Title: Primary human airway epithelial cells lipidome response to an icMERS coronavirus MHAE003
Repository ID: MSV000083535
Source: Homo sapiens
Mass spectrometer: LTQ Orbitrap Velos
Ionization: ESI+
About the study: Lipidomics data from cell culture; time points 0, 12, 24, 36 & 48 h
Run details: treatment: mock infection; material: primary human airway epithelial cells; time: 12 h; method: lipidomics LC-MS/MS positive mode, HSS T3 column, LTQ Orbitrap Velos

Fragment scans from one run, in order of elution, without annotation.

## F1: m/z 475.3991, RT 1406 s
mass|abundance
209.2422|13.6
322.3252|4.3
401.4108|5.5
419.3759|47.2
457.5027|17.6
458.4604|4.7
460.5634|100.0

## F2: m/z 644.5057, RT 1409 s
mass|abundance
138.1277|3.6
140.1070|8.6
377.2535|5.5
378.2603|6.8
379.2644|3.8
445.3158|11.5
446.3187|23.1
460.4129|6.6
476.3170|7.9
489.3783|8.4
490.3849|12.1
502.3818|3.7
531.3743|4.5
532.3834|50.0
557.4410|3.5
558.4439|27.3
583.5164|19.3
644.5066|100.0

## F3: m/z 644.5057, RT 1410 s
mass|abundance
378.4396|4.7
446.4839|4.3
476.5494|5.1
490.5953|10.6
531.6672|18.0
532.6023|100.0
557.7050|8.8
558.6666|31.1
583.7406|17.9
588.6786|8.8
598.7155|9.4
614.7380|13.5
626.7112|4.2

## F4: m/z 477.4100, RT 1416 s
mass|abundance
364.4251|100.0
365.4000|14.5
461.5602|32.1
462.5222|6.6

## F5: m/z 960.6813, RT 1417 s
mass|abundance
309.3602|57.6
353.3889|7.0
441.4243|6.2
943.1584|12.6
943.8955|100.0

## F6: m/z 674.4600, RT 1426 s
mass|abundance
133.0861|8.3
184.0731|100.0
489.3534|5.2
491.3634|6.9
533.4286|5.7
615.3508|5.9

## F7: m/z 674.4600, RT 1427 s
mass|abundance
527.5147|5.2
533.5803|4.4
545.4356|53.3
562.6978|4.3
583.6550|11.6
601.3995|100.0
602.4468|6.6
614.5567|4.6
615.6599|5.4
616.7175|8.0
639.7351|26.6
656.7795|27.4
657.6169|60.1
665.7480|5.8

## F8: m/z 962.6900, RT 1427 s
mass|abundance
133.0858|11.7
309.2787|100.0
310.2821|88.0
311.2848|33.6

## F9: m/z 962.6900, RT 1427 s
mass|abundance
309.3527|34.9
310.3344|31.8
311.3392|7.9
944.1146|8.9
944.8916|61.2
945.8624|100.0

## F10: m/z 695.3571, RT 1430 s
mass|abundance
571.8111|28.5
579.5369|22.1
580.8265|23.6
593.6577|23.6
597.8439|67.5
607.5101|37.5
610.6559|36.7
631.6937|40.5
632.7226|46.5
635.8943|27.5
637.4495|35.2
639.6359|52.9
659.8354|31.5
676.8066|60.6
677.7901|100.0
678.6701|41.8
686.0428|28.4
687.2030|60.9

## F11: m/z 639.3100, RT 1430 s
mass|abundance
393.0866|4.1
394.0898|6.5
395.0918|6.5
526.1837|14.7
527.1857|28.3
582.2448|20.0
583.2486|100.0
639.3112|17.7

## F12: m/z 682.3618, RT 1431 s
mass|abundance
525.1802|14.8
581.2423|100.0
637.3047|56.2

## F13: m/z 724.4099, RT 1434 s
mass|abundance
184.1976|11.4
361.3808|12.3
464.7746|10.3
487.2849|15.0
584.5048|12.3
625.7213|15.8
626.8013|19.7
627.7479|10.2
637.5525|57.7
648.5701|15.9
661.3724|37.6
664.6666|18.9
675.7644|24.7
678.5990|13.6
688.8652|22.3
706.6403|100.0
707.8358|27.0
716.0309|43.1

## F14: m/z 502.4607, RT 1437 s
mass|abundance
277.3220|35.4
364.3670|31.1
391.4643|100.0
457.5312|11.3
483.6535|12.7
484.6591|48.6
485.5359|64.1

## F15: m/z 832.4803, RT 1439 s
mass|abundance
195.1993|23.5
281.1882|23.9
355.1679|100.0
429.2537|18.1
503.2785|33.4
647.9392|33.5
659.5852|54.1
660.5619|14.5
712.8051|8.4
719.6678|10.4
720.8204|23.3
745.6505|81.2
746.5927|12.1
768.7780|11.2
772.4021|19.8
792.1102|8.5
814.7139|67.5
815.7909|41.3

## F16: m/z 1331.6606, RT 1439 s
mass|abundance
659.6857|38.3
695.8605|20.1
729.8438|25.9
746.8595|37.1
971.8806|32.4
1013.0479|26.8
1125.0438|24.2
1138.0862|23.2
1204.8165|48.4
1245.1729|37.1
1248.3429|21.6
1258.4215|44.2
1271.3489|66.2
1276.1429|30.1
1296.5065|42.0
1301.2195|100.0
1314.1772|24.8
1323.5312|31.3

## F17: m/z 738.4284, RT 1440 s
mass|abundance
259.2769|17.0
284.3342|86.5
588.7411|16.2
637.5882|39.8
638.6571|40.1
639.6376|59.1
640.8254|15.3
653.3461|20.0
659.5516|14.9
678.7340|12.2
680.5872|24.7
681.2253|14.9
689.7526|17.8
693.7759|26.0
694.7537|15.6
703.8418|13.2
720.5139|100.0
721.6669|44.0

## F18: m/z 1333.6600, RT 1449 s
mass|abundance
360.0578|29.1
467.4937|16.3
697.5945|100.0
741.7480|27.9
795.6122|16.6
863.8890|33.7
978.7206|23.8
1015.8846|23.4
1084.1342|23.6
1102.0242|20.0
1181.2886|43.2
1182.4390|25.7
1217.1995|21.6
1276.4642|21.4
1297.2834|40.9
1299.3961|15.3
1316.2056|37.9
1324.7208|48.2

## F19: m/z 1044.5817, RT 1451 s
mass|abundance
309.3839|17.4
310.3295|4.4
441.3773|4.1
659.5517|6.9
877.7039|7.2
1009.7917|12.1
1027.2926|32.8
1027.9745|100.0

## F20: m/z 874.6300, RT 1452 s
mass|abundance
133.0860|23.6
134.0892|5.7
309.2788|100.0
310.2820|96.2
311.2852|43.0

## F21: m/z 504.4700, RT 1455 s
mass|abundance
141.1476|53.4
461.4623|100.0

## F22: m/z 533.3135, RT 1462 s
mass|abundance
119.0231|9.1
126.8673|8.3
140.1431|15.3
171.7875|8.9
182.1897|14.6
190.8245|9.9
192.1131|10.4
262.9955|11.1
358.7040|10.3
360.1123|8.3
377.3009|32.7
378.3044|32.9
392.3272|15.1
419.3001|29.4
420.3035|100.0
420.3811|28.1
421.3102|16.5
446.2122|9.7

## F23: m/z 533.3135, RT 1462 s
mass|abundance
421.4559|100.0
422.1629|9.9
443.6934|6.9
445.6678|9.2
470.4231|18.2
473.4523|13.6
475.7493|25.9
476.6539|7.7
477.4904|8.7
483.3743|12.3
487.6839|24.4
498.6531|7.5
507.6888|6.8
514.5764|25.2
516.5931|8.6
517.7016|12.1
518.9418|9.1
525.0328|7.3

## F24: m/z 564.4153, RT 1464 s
mass|abundance
480.5646|100.0
508.5466|42.1
546.6484|4.1

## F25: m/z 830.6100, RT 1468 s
mass|abundance
133.0859|12.5
309.2789|95.2
310.2821|100.0
311.2851|49.5

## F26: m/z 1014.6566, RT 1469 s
mass|abundance
103.0390|46.0
213.1483|4.6
255.2316|11.1
309.2787|100.0

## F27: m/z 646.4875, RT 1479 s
mass|abundance
422.4514|4.9
475.5571|10.0
492.5506|7.0
534.5245|100.0
535.2867|4.9
541.6352|11.2
599.6678|21.8
631.6416|22.0

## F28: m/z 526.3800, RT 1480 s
mass|abundance
184.1253|16.1
185.0818|7.9
506.5355|4.4
507.5579|41.7
508.5619|100.0
509.4761|4.4

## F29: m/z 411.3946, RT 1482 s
mass|abundance
217.1741|5.9
337.3786|8.5
352.4376|4.6
355.4104|29.6
367.6605|5.0
369.4045|12.9
393.4707|100.0
394.3653|23.3

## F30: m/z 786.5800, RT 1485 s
mass|abundance
133.0859|9.8
184.0731|100.0
283.2633|12.5
309.2786|54.3
310.2819|55.9
311.2849|27.3

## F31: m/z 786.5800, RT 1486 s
mass|abundance
184.1603|5.7
310.3813|26.0
311.3701|10.5
767.9375|4.9
768.8378|59.6
769.7885|100.0

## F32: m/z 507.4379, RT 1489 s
mass|abundance
283.3004|27.7
395.4644|100.0
448.4352|4.5
489.5036|6.0

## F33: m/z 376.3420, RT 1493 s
mass|abundance
85.0935|9.6
95.0947|6.2
113.0879|35.9
125.1416|5.0
131.1305|100.0
191.2440|5.0
261.3181|4.7
302.3531|6.8
359.4229|4.2

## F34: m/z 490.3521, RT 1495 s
mass|abundance
347.2389|20.4
434.3664|8.6
472.5788|19.9
473.4616|100.0

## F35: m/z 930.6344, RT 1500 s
mass|abundance
235.0903|4.1
309.3556|100.0
309.9960|9.6
335.3990|5.2
353.3814|10.5
441.4670|4.9
913.8571|12.5

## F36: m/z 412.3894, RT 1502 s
mass|abundance
137.1036|5.7
245.2761|7.1
287.3182|16.7
299.3238|9.0
338.7363|7.9
351.3748|7.7
352.8595|11.8
355.4307|14.2
357.3601|58.2
358.0198|5.9
367.3578|100.0
368.4405|25.5
369.4013|8.1
371.3767|9.3
378.6527|7.0
381.4704|7.0
394.6716|37.1
396.4773|34.3

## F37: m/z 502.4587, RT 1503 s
mass|abundance
363.4282|33.0
390.4587|100.0
457.5172|8.3
484.5076|16.0
485.4596|21.1

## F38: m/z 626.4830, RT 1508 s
mass|abundance
514.5687|16.4
608.7575|7.4
609.6526|100.0
610.2634|5.1

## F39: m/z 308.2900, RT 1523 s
mass|abundance
109.0142|12.6
119.1099|13.5
121.1206|12.7
124.1414|22.3
125.0997|21.9
133.1092|18.9
138.1658|41.4
161.1962|12.2
178.0935|95.7
182.1917|47.8
183.2195|13.4
220.2780|100.0

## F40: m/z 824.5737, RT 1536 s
mass|abundance
171.1981|19.8
227.2621|100.0
227.8889|12.0
431.4058|4.6
807.6807|62.5

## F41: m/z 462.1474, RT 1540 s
mass|abundance
389.3411|4.7
427.4366|4.6
443.5392|14.1
445.1233|100.0
445.7432|4.1

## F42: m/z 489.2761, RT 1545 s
mass|abundance
359.2903|5.2
415.3611|11.9
433.3857|100.0
471.4644|25.0

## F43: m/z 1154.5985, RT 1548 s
mass|abundance
579.8496|25.5
875.9347|56.8
876.9288|79.4
893.7252|21.3
941.0302|18.2
992.9696|17.8
1019.0879|18.1
1051.7086|18.6
1067.9801|86.3
1069.1611|42.5
1089.1127|23.5
1091.6951|29.7
1118.8746|31.5
1119.9564|35.7
1123.1331|64.3
1136.6146|37.2
1137.6669|100.0
1139.0970|27.9

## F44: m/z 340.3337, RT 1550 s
mass|abundance
102.0532|26.4
268.2741|100.0
279.7721|62.4
281.2683|92.9
308.8315|41.2

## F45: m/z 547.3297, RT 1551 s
mass|abundance
217.1120|7.1
435.4080|7.5
459.5176|4.4
461.7665|4.7
485.4952|12.0
486.5815|9.3
487.5440|37.3
488.4560|15.7
489.5024|22.3
491.4803|10.3
501.5478|5.1
503.4407|9.5
504.5214|8.3
511.4256|14.3
528.6315|18.5
529.5746|100.0
530.6139|28.4

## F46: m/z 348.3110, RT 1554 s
mass|abundance
112.8804|7.4
123.1653|6.3
133.0698|16.8
134.0324|20.9
151.0702|92.3
152.1823|48.4
154.0968|17.8
165.1537|13.2
189.1716|6.1
195.2507|5.2
267.7386|6.6
276.3209|8.1
285.1039|11.9
290.2072|16.0
302.3040|6.1
306.3524|7.3
313.3341|9.8
330.3507|100.0

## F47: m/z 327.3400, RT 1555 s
mass|abundance
135.1110|11.0
179.0389|9.9
198.0889|7.6
211.1696|13.1
222.2263|5.9
229.1779|12.8
235.1947|15.1
236.0737|12.9
238.9018|17.1
251.1496|100.0
269.3045|12.6
284.2697|10.5
291.2933|24.0
296.3073|8.0

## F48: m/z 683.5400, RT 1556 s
mass|abundance
181.0258|26.4
195.0368|4.7
259.1098|9.2
283.1099|15.3
313.1198|30.2
353.1531|5.7
369.1826|100.0
543.1907|34.2
571.2212|29.2
599.2528|25.4
627.2836|47.1
655.3177|6.7

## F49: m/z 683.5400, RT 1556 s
mass|abundance
355.2970|4.2
369.3151|9.2
429.2267|22.2
571.4594|9.2
627.4844|100.0
628.4929|16.8
647.7325|12.3
665.6749|7.0
666.4579|5.5

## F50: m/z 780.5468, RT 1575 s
mass|abundance
171.1816|73.0
431.4901|6.5
487.5342|10.1
597.7775|4.8
721.7278|30.8
761.9839|5.9
763.1710|26.6
763.8486|100.0

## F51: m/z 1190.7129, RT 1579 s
mass|abundance
309.3017|13.6
325.2432|8.8
327.2930|6.2
593.5750|29.7
609.4461|8.1
741.6602|18.7
876.8407|5.3
877.6979|100.0
1144.8596|6.8
1145.9202|63.1

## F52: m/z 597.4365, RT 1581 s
mass|abundance
579.7344|10.9
580.6050|100.0

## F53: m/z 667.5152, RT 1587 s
mass|abundance
146.9812|5.3
184.0730|10.0
376.2618|5.5
440.2908|7.3
496.3530|68.8
524.3481|17.3
543.4008|23.8
580.4100|100.0
667.5175|11.3

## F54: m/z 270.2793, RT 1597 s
mass|abundance
81.0157|25.5
115.9805|8.5
123.1473|19.4
128.1567|58.0
131.9185|19.6
136.1187|52.9
137.1529|16.4
155.1960|36.2
158.9389|47.2
169.0664|9.4
170.1805|84.0
191.2222|5.8
196.8485|7.8
209.2436|38.3
214.2093|46.3
227.2817|22.6
235.2123|100.0
251.1074|13.2

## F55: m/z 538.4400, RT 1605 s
mass|abundance
283.1273|6.7
417.4363|5.5
426.4561|47.5
491.5934|26.7
505.2173|23.3
521.1954|100.0

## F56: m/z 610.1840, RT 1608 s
mass|abundance
149.0448|18.6
167.0553|7.6
221.0841|27.3
239.0947|17.5
281.0511|13.1
285.0095|36.9
299.0616|27.7
344.9763|5.8
355.0697|100.0
400.9848|12.1
415.0363|9.9
418.9954|9.7

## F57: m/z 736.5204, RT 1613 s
mass|abundance
171.1805|43.9
171.8414|5.6
228.1508|5.1
718.6489|14.4
719.7291|100.0

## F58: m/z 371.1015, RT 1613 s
mass|abundance
116.0706|5.6
116.9679|21.8
195.0358|100.0
217.1220|4.2
268.9494|7.0
285.0092|15.1
310.3101|7.4
310.9967|7.1
315.1589|5.5
329.0067|4.1
355.0698|8.4

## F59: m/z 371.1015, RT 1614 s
mass|abundance
315.3885|7.0
329.1923|11.0
354.6512|8.2
355.2651|100.0
355.8949|9.6

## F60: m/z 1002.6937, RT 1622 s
mass|abundance
311.3195|53.1
985.2950|14.6
985.9312|100.0
